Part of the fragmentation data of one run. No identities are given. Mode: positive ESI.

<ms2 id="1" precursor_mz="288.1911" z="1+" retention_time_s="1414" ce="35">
<m_z>171.100 199.016</m_z>
<intensity>4 100</intensity>
</ms2>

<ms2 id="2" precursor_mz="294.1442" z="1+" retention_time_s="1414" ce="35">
<m_z>120.062 129.995 146.933 259.047 276.157 277.197 285.036</m_z>
<intensity>5 6 29 7 16 100 9</intensity>
</ms2>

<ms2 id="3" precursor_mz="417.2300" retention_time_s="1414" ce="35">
<m_z>148.061 171.099 199.085 201.128 219.072 270.088 399.178 407.786</m_z>
<intensity>7 5 18 4 100 46 17 7</intensity>
</ms2>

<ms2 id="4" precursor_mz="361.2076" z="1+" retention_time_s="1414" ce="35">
<m_z>230.101 242.016 297.130 325.051 343.192</m_z>
<intensity>7 35 10 12 100</intensity>
</ms2>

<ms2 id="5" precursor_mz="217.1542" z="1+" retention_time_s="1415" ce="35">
<m_z>71.969 118.040 171.080 199.087 207.767</m_z>
<intensity>100 27 87 94 5</intensity>
</ms2>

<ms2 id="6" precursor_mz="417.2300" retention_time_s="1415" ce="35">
<m_z>147.961 199.027 201.017 219.068 270.147 399.091</m_z>
<intensity>7 19 4 100 41 18</intensity>
</ms2>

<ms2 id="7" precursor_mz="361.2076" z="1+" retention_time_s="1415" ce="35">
<m_z>230.062 242.143 297.133 325.101 343.203 344.286</m_z>
<intensity>7 39 9 14 100 4</intensity>
</ms2>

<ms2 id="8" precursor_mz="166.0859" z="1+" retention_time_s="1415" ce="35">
<m_z>119.974 148.926</m_z>
<intensity>100 11</intensity>
</ms2>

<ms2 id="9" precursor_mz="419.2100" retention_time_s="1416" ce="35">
<m_z>219.134 220.095 231.072 249.047 258.923 280.708 300.183 358.226 401.124 409.765 410.495</m_z>
<intensity>8 6 9 6 5 5 26 15 100 45 9</intensity>
</ms2>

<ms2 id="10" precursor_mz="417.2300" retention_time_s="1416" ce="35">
<m_z>148.030 199.005 219.051 270.068 399.227</m_z>
<intensity>7 23 100 45 16</intensity>
</ms2>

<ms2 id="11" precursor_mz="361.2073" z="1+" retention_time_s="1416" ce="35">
<m_z>230.193 242.042 297.224 325.050 326.220 343.192 344.147</m_z>
<intensity>6 39 8 12 4 100 6</intensity>
</ms2>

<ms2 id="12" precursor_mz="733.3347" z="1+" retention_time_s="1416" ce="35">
<m_z>316.134 358.251 399.197 417.262 429.332 467.264 486.186 494.327 510.281 512.230 518.260 527.287 530.304 545.355 562.401 600.227 620.282 622.351 623.354 630.275 640.344 641.406 658.319 697.463 698.461 714.439 715.422 716.365</m_z>
<intensity>10 11 16 9 10 8 9 9 8 55 9 8 9 18 18 8 16 14 29 10 40 22 50 18 17 25 100 26</intensity>
</ms2>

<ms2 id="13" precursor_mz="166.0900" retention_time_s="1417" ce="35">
<m_z>119.954 148.981</m_z>
<intensity>100 10</intensity>
</ms2>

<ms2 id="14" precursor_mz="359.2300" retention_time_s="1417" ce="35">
<m_z>129.927 146.964 211.002 213.002 227.066 245.141 246.204 341.210 349.951</m_z>
<intensity>22 100 13 11 19 29 8 11 22</intensity>
</ms2>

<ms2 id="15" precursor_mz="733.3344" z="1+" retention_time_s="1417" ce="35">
<m_z>316.196 358.301 376.166 399.298 417.311 429.242 466.220 484.172 512.205 518.296 527.250 530.222 545.455 562.255 596.376 605.283 620.233 622.553 623.339 630.263 640.293 641.409 658.347 697.392 698.373 714.533 715.405 716.432</m_z>
<intensity>16 12 9 25 9 10 9 10 62 11 13 18 15 23 8 14 18 13 28 8 48 18 74 22 25 36 100 29</intensity>
</ms2>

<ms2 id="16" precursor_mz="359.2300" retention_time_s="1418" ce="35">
<m_z>130.016 146.992 211.068 212.989 227.149 245.074 246.158 341.195 350.031 350.721</m_z>
<intensity>24 100 10 10 15 24 9 15 14 6</intensity>
</ms2>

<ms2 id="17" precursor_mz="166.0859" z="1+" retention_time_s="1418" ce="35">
<m_z>120.045 148.898</m_z>
<intensity>100 10</intensity>
</ms2>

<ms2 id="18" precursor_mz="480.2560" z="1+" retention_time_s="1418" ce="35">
<m_z>235.187 253.085 308.984 325.270 366.283 402.204 445.330 462.234 463.275 470.755 471.550</m_z>
<intensity>52 100 7 10 12 4 7 16 37 5 5</intensity>
</ms2>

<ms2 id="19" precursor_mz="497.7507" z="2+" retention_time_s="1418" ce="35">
<m_z>243.143 367.932 376.897 479.897 488.951 540.450 752.502 753.560</m_z>
<intensity>6 13 100 13 5 8 35 12</intensity>
</ms2>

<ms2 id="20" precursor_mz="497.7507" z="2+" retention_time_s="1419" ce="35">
<m_z>243.084 367.742 376.844 480.018 488.797 540.375 752.480 753.550</m_z>
<intensity>5 10 100 13 5 8 35 9</intensity>
</ms2>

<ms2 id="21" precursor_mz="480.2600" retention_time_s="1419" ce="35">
<m_z>235.179 253.126 308.686 325.276 366.262 402.350 445.256 462.311 463.378 471.071</m_z>
<intensity>54 100 7 9 12 5 11 19 37 6</intensity>
</ms2>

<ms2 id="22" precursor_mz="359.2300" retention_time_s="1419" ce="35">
<m_z>130.021 146.957 211.097 213.080 227.009 245.137 340.693 341.335 342.211 350.357</m_z>
<intensity>21 100 11 9 13 16 5 9 4 8</intensity>
</ms2>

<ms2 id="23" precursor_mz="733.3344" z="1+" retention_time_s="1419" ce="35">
<m_z>316.189 358.383 376.180 399.114 417.181 429.287 469.026 484.445 511.596 512.369 517.257 518.333 530.391 545.194 562.184 600.437 605.250 620.422 622.484 623.323 640.368 641.331 658.391 697.412 698.350 714.502 715.442 716.456</m_z>
<intensity>13 10 8 19 10 11 8 9 9 57 8 12 20 25 19 8 12 10 13 33 46 21 56 23 17 23 100 29</intensity>
</ms2>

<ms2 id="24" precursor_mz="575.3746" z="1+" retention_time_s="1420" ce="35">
<m_z>199.068 288.075 349.205 443.254 556.444 557.501 566.142</m_z>
<intensity>21 100 6 8 14 21 7</intensity>
</ms2>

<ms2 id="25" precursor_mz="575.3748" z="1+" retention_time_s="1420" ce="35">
<m_z>198.997 288.127 349.069 556.484 557.377 558.349 565.718 566.516</m_z>
<intensity>18 100 4 16 22 6 6 6</intensity>
</ms2>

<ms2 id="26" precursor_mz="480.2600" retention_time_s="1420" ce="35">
<m_z>235.116 253.104 308.680 325.277 366.245 445.308 462.256 463.313 471.466</m_z>
<intensity>58 100 5 9 12 7 11 42 5</intensity>
</ms2>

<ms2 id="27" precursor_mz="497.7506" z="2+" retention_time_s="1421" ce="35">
<m_z>243.038 367.823 376.880 479.806 488.699 540.405 752.482 753.478</m_z>
<intensity>6 10 100 12 5 7 31 8</intensity>
</ms2>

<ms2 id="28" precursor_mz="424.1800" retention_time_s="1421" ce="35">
<m_z>201.997 220.136 277.150 292.098 406.203 407.178</m_z>
<intensity>9 10 18 22 100 27</intensity>
</ms2>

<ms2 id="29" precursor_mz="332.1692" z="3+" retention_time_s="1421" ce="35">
<m_z>215.117 243.095 367.886 376.912 432.478</m_z>
<intensity>7 15 10 100 15</intensity>
</ms2>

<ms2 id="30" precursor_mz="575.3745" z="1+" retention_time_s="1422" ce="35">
<m_z>171.065 199.049 288.178 556.398 557.354 558.324 565.842</m_z>
<intensity>4 22 100 11 12 5 5</intensity>
</ms2>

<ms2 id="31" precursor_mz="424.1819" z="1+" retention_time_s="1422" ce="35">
<m_z>202.044 220.076 277.158 292.132 406.219 407.199</m_z>
<intensity>12 10 17 22 100 26</intensity>
</ms2>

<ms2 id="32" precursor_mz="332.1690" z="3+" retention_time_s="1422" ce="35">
<m_z>215.135 227.115 243.088 367.757 376.897 432.317 432.953 441.323</m_z>
<intensity>6 4 13 9 100 10 5 5</intensity>
</ms2>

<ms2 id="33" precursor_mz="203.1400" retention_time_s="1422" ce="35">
<m_z>131.976 157.081 184.971</m_z>
<intensity>100 54 52</intensity>
</ms2>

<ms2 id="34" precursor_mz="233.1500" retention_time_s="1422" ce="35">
<m_z>73.932 132.023 187.073 215.050</m_z>
<intensity>5 14 46 100</intensity>
</ms2>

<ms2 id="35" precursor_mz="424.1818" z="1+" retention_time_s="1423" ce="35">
<m_z>202.001 220.112 277.043 292.185 389.272 406.208 407.207</m_z>
<intensity>11 11 15 23 5 100 30</intensity>
</ms2>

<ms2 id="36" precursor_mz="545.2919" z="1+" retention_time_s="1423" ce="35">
<m_z>244.111 331.287 332.230 341.367 345.262 430.305 482.548 509.423 526.510 527.374 528.433 535.888</m_z>
<intensity>100 7 6 4 52 6 5 4 30 88 7 8</intensity>
</ms2>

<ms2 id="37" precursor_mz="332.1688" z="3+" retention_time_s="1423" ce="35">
<m_z>215.064 227.129 243.064 367.725 376.914 432.444 441.293</m_z>
<intensity>7 5 14 10 100 12 7</intensity>
</ms2>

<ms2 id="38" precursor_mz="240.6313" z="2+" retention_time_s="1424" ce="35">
<m_z>200.005 211.106 223.589 227.981 232.054 253.165</m_z>
<intensity>5 11 39 23 100 21</intensity>
</ms2>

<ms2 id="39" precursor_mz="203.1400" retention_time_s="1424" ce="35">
<m_z>131.939 156.991 184.961</m_z>
<intensity>100 51 54</intensity>
</ms2>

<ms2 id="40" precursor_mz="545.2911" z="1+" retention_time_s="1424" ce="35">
<m_z>244.152 342.335 345.224 526.391 527.377 528.394</m_z>
<intensity>100 4 52 27 99 6</intensity>
</ms2>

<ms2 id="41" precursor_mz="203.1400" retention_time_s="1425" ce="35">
<m_z>131.996 156.960 185.022</m_z>
<intensity>100 51 49</intensity>
</ms2>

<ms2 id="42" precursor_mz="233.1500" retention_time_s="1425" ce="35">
<m_z>73.946 132.055 187.107 215.047</m_z>
<intensity>5 17 46 100</intensity>
</ms2>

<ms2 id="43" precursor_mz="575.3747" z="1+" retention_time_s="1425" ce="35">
<m_z>199.006 288.147 331.213 332.148 349.381 350.249 363.136 425.186 428.270 429.219 442.271 443.231 444.293 459.231 460.408 461.389 469.398 539.253 540.404 541.284 557.297 558.306 559.350 566.562 567.557</m_z>
<intensity>22 100 4 5 12 6 4 5 4 6 4 26 6 4 10 5 4 4 7 5 38 61 8 13 9</intensity>
</ms2>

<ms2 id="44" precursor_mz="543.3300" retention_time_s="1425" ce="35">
<m_z>211.108 226.155 244.223 313.286 324.216 331.347 341.405 438.343 456.420 461.296 474.326 481.464 483.136 507.350 508.321 511.763 525.367 526.397 534.011 534.834</m_z>
<intensity>5 6 11 11 15 21 19 7 15 4 6 17 5 4 6 5 100 53 14 5</intensity>
</ms2>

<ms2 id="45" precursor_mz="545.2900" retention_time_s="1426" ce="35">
<m_z>244.126 329.106 332.114 345.216 430.130 509.458 526.550 527.358 528.305</m_z>
<intensity>100 6 4 52 6 5 28 76 8</intensity>
</ms2>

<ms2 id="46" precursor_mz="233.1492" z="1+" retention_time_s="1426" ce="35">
<m_z>73.928 131.987 187.089 215.038</m_z>
<intensity>5 16 43 100</intensity>
</ms2>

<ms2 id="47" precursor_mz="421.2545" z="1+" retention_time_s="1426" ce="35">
<m_z>156.974 158.016 175.122 219.183 247.060 272.226 305.224 316.245 322.226 368.318 385.310 386.314 402.186 403.299 404.396 409.502 412.337</m_z>
<intensity>6 8 100 17 25 7 18 4 6 8 16 81 9 30 64 4 6</intensity>
</ms2>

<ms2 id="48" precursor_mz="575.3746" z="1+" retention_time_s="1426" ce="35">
<m_z>199.097 288.072 331.248 332.208 342.230 349.088 350.148 428.318 429.266 443.206 444.250 445.225 460.360 461.373 463.305 532.596 540.369 541.255 557.331 558.324 559.315 566.491 567.621</m_z>
<intensity>22 100 6 5 5 13 7 5 5 21 6 9 8 7 5 4 6 5 39 60 10 13 9</intensity>
</ms2>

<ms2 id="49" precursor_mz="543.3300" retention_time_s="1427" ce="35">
<m_z>211.117 244.235 313.270 324.350 331.249 341.232 438.394 456.463 461.529 464.434 481.337 483.473 507.257 508.425 525.341 526.359 533.769 534.608</m_z>
<intensity>6 12 12 17 21 21 7 13 6 4 15 5 6 8 100 61 14 11</intensity>
</ms2>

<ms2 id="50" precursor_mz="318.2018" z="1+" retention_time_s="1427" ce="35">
<m_z>126.890 129.116 148.105 156.933 199.091 201.005 205.082 213.134 226.980 228.063 229.172 242.986 245.223 253.092 260.177 270.177 273.203 274.202 278.241 280.259 282.986 288.909 295.021 300.080 300.848 308.961 309.804 311.306</m_z>
<intensity>5 4 10 12 7 17 47 50 9 5 23 5 6 4 4 5 12 7 5 21 9 5 15 60 30 100 6 20</intensity>
</ms2>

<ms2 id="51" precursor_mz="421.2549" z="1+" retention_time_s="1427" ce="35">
<m_z>157.997 175.111 219.062 247.176 272.097 305.286 322.286 385.244 386.262 403.332 404.304 405.677 409.332 411.284 412.202</m_z>
<intensity>8 100 10 24 6 20 7 22 83 28 66 5 4 4 7</intensity>
</ms2>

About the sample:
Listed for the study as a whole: food metagenome, blank sample
Mass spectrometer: LTQ-FT (Thermo Fisher Scientific)
This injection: food: Natto; organism: food metagenome
Data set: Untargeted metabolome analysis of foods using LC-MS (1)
